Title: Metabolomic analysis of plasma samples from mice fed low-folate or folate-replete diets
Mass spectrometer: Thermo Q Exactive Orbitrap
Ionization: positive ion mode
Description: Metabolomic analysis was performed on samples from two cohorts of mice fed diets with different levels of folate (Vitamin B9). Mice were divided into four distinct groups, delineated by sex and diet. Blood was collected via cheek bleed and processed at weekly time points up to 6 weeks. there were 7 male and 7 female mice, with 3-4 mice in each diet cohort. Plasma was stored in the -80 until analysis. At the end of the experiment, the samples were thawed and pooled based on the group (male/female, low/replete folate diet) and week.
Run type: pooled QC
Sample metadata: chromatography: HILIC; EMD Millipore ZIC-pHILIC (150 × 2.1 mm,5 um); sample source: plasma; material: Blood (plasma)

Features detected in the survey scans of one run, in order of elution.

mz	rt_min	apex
290.072	12.36	2.6e5
137.983	12.36	2.3e5
137.106	12.36	9.3e4
212.014	12.38	2.3e5
220.916	12.38	2.2e5
212.109	12.38	2.1e5
150.027	12.38	1.8e5
205.086	12.38	1.5e5
123.964	12.38	8.7e4
240.142	12.40	1.2e5
212.106	12.42	5.3e5
212.176	12.42	2.4e5
215.094	12.42	2.2e5
313.176	12.42	1.9e5
368.049	12.42	1.8e5
241.155	12.42	1.5e5
154.044	12.42	1.0e5
210.061	12.44	3.2e5
212.105	12.46	3.5e5
256.030	12.46	2.0e5
230.990	12.48	2.9e5
822.192	12.48	1.8e5
177.102	12.48	1.7e5
735.696	12.48	1.3e5
113.071	12.48	8.7e4
297.056	12.50	1.8e5
175.144	12.50	1.4e5
144.066	12.50	9.5e4
129.066	12.50	9.2e4
236.998	12.52	4.3e5
145.986	12.52	1.0e5
172.153	12.54	8.1e4
402.226	12.56	1.8e5
128.107	12.56	9.3e4
344.184	12.58	1.8e5
177.061	12.60	1.2e5
139.050	12.64	1.2e5
70.065	12.66	3.5e5
155.079	12.66	1.5e5
118.094	12.66	9.8e4
125.090	12.68	1.3e5
400.244	12.74	1.7e5
755.767	12.76	1.2e5
135.096	12.78	1.1e5
212.014	12.80	1.3e5
156.138	12.80	1.1e5
199.169	12.80	9.6e4
755.605	12.82	1.6e5
781.760	12.82	1.6e5
142.948	12.82	1.3e5
125.107	12.82	9.5e4
172.153	12.82	8.6e4
130.159	12.84	1.7e5
391.960	12.86	1.2e5
144.102	12.88	1.5e5
113.071	12.88	9.6e4
188.139	12.88	9.1e4
257.149	12.90	1.6e5
217.107	12.90	1.2e5
212.081	12.90	1.1e5
195.123	12.90	1.0e5
372.216	12.92	2.3e5
261.121	12.96	1.5e5
171.138	12.96	1.1e5
400.887	12.96	1.0e5
84.044	12.96	8.1e4
145.986	12.96	7.5e4
405.199	12.98	2.6e5
193.095	12.98	1.5e5
447.346	12.98	7.5e4
135.107	13.00	1.3e5
220.925	13.00	1.3e5
274.932	13.00	9.3e4
212.011	13.00	8.7e4
318.938	13.00	7.0e4
396.916	13.02	1.7e5
173.117	13.02	9.1e4
164.930	13.04	1.3e5
195.123	13.04	8.3e4
277.199	13.04	6.8e4
853.308	13.06	8.5e4
161.096	13.08	7.9e4
236.073	13.10	1.6e5
212.014	13.10	1.0e5
445.165	13.10	9.8e4
126.091	13.10	7.0e4
374.903	13.10	6.7e4
144.928	13.12	1.7e5
212.033	13.14	9.6e4
278.903	13.14	9.6e4
352.909	13.14	8.1e4
167.034	13.14	6.4e4
202.922	13.18	7.4e4
163.075	13.18	6.5e4
304.899	13.20	1.3e5
158.118	13.20	5.9e4
136.062	13.20	5.8e4
96.957	13.22	8.7e4
135.096	13.22	8.5e4
322.910	13.22	7.9e4
162.929	13.22	7.4e4
280.162	13.22	5.7e4
366.210	13.22	5.5e4
382.876	13.24	1.2e5
120.081	13.26	5.5e4
164.067	13.28	1.1e5
186.944	13.28	6.9e4
135.097	13.30	9.9e4
244.933	13.32	5.6e4
144.982	13.40	6.0e5
308.091	13.40	1.1e5
147.106	13.50	8.9e4
246.181	13.50	8.7e4
130.081	13.50	7.4e4
213.160	13.50	6.4e4
210.109	13.54	1.4e5
363.046	13.58	9.0e4
130.081	13.60	1.2e5
331.165	13.60	1.1e5
353.147	13.60	9.3e4
147.160	13.60	7.3e4
191.103	13.60	5.4e4
147.108	13.63	1.2e5
249.067	13.63	7.6e4
251.135	13.63	7.6e4
209.075	13.65	1.5e5
337.169	13.65	1.1e5
225.052	13.65	9.8e4
147.118	13.65	9.4e4
130.091	13.65	8.3e4
267.113	13.65	8.3e4
147.065	13.65	7.0e4
359.164	13.67	2.2e5
402.164	13.67	9.5e4
315.187	13.69	1.3e5
207.051	13.69	1.3e5
226.086	13.69	1.3e5
185.069	13.69	1.1e5
90.095	13.69	1.0e5
102.091	13.69	8.4e4
447.347	13.69	8.1e4
199.091	13.69	7.6e4
101.107	13.69	7.5e4
112.076	13.69	7.1e4
131.083	13.69	5.8e4
148.110	13.71	1.3e5
177.109	13.71	1.2e5
154.123	13.71	9.6e4
399.156	13.71	6.1e4
212.105	13.75	9.5e4
358.200	13.77	2.9e5
231.069	13.77	1.7e5
251.047	13.77	8.2e4
136.100	13.77	7.3e4
266.079	13.77	6.3e4
137.116	13.77	5.7e4
135.107	13.79	1.0e5
225.090	13.79	6.2e4
130.082	13.81	7.4e4
125.107	13.81	5.5e4
212.087	13.83	1.3e5
193.095	13.85	6.4e4
158.118	13.87	6.1e4
947.982	13.89	6.7e4
803.232	13.91	1.3e5
975.137	13.93	1.4e5
803.349	13.95	2.9e5
803.408	13.95	2.3e5
803.465	13.95	1.9e5
97.040	13.95	6.4e4
853.431	13.97	3.1e5
853.620	13.97	2.1e5
910.126	13.97	1.8e5
975.423	13.97	1.7e5
853.243	13.99	1.1e5
420.332	13.99	7.7e4
322.910	13.99	6.3e4
910.393	14.01	2.1e5
758.773	14.01	1.6e5
212.106	14.01	1.6e5
70.065	14.01	1.6e5
167.034	14.01	7.2e4
910.327	14.03	3.1e5
975.208	14.03	1.9e5
858.490	14.03	1.7e5
974.994	14.03	1.2e5
135.096	14.03	1.2e5
277.199	14.03	8.1e4
175.110	14.05	3.8e5
853.682	14.05	2.1e5
918.395	14.05	1.4e5
976.717	14.05	1.1e5
918.527	14.05	8.9e4
175.106	14.07	1.3e5
177.123	14.09	2.5e5
931.292	14.09	2.4e5
975.280	14.09	1.7e5
195.123	14.09	9.0e4
202.922	14.09	7.0e4
177.119	14.09	6.7e4
